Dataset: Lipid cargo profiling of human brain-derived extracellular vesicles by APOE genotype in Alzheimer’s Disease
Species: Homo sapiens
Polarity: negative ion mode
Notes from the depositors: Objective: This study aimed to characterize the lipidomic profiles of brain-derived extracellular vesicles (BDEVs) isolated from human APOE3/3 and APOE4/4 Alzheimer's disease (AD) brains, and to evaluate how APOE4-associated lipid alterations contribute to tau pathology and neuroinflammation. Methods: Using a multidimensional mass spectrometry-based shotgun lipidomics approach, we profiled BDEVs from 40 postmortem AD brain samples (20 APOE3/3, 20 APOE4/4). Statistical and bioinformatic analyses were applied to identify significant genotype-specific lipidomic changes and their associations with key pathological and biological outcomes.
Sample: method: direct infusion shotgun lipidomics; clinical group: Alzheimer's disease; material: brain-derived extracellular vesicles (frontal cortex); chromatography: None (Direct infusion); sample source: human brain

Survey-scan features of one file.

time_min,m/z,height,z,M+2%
3.91,737.538,4.9e5,1,29
3.91,916.656,4.5e5,1,-
3.91,892.620,4.1e5,-,-
3.91,572.482,4.0e5,1,35
3.91,766.517,3.9e5,1,24
3.91,847.647,3.9e5,1,46
3.91,628.545,3.4e5,1,-
3.91,820.564,3.0e5,1,-
3.91,860.639,3.0e5,1,-
3.91,862.655,2.9e5,1,29
3.91,844.645,2.7e5,1,-
3.91,726.545,2.6e5,1,-
3.91,861.551,2.4e5,1,-
3.91,920.652,2.4e5,1,-
3.91,792.533,2.4e5,1,-
3.91,858.523,2.4e5,-,-
3.91,750.545,2.4e5,1,-
3.91,700.529,2.2e5,1,-
3.91,848.545,2.0e5,-,-
3.91,766.540,2.0e5,-,-
3.91,816.532,1.9e5,1,38
3.91,763.553,1.9e5,1,42
3.91,716.524,1.8e5,1,-
3.91,878.604,1.8e5,-,-
3.91,941.807,1.8e5,1,-
3.91,933.655,1.8e5,-,-
3.91,587.501,1.5e5,-,-
3.91,793.600,1.4e5,-,-
3.91,740.501,1.4e5,-,-
3.91,744.556,1.4e5,-,-
3.91,844.564,1.3e5,1,-
3.91,764.524,1.3e5,-,-
3.91,659.551,1.3e5,-,-
3.91,919.639,1.2e5,-,-
3.91,876.625,1.2e5,-,-
3.91,848.639,1.2e5,-,-
3.91,588.494,1.1e5,-,-
3.91,656.576,1.1e5,-,-
3.91,852.506,1.0e5,-,-
3.91,684.608,1.0e5,-,-
3.91,680.576,9.9e4,-,-
3.91,933.537,9.1e4,-,-
3.91,725.477,8.9e4,-,-
3.91,772.522,8.7e4,-,-
3.91,821.632,8.4e4,-,-
3.91,780.534,8.2e4,1,-
3.91,858.660,8.0e4,-,-
3.91,728.562,7.9e4,-,-
3.91,749.532,7.5e4,-,-
3.91,818.550,7.5e4,-,-
3.91,762.567,7.4e4,-,-
3.92,742.540,2.0e5,1,-
3.92,775.550,1.6e5,-,-
3.92,778.577,8.3e4,1,-
3.92,736.506,7.2e4,-,-
3.92,810.565,7.1e4,-,-
3.94,754.942,7.3e4,-,-
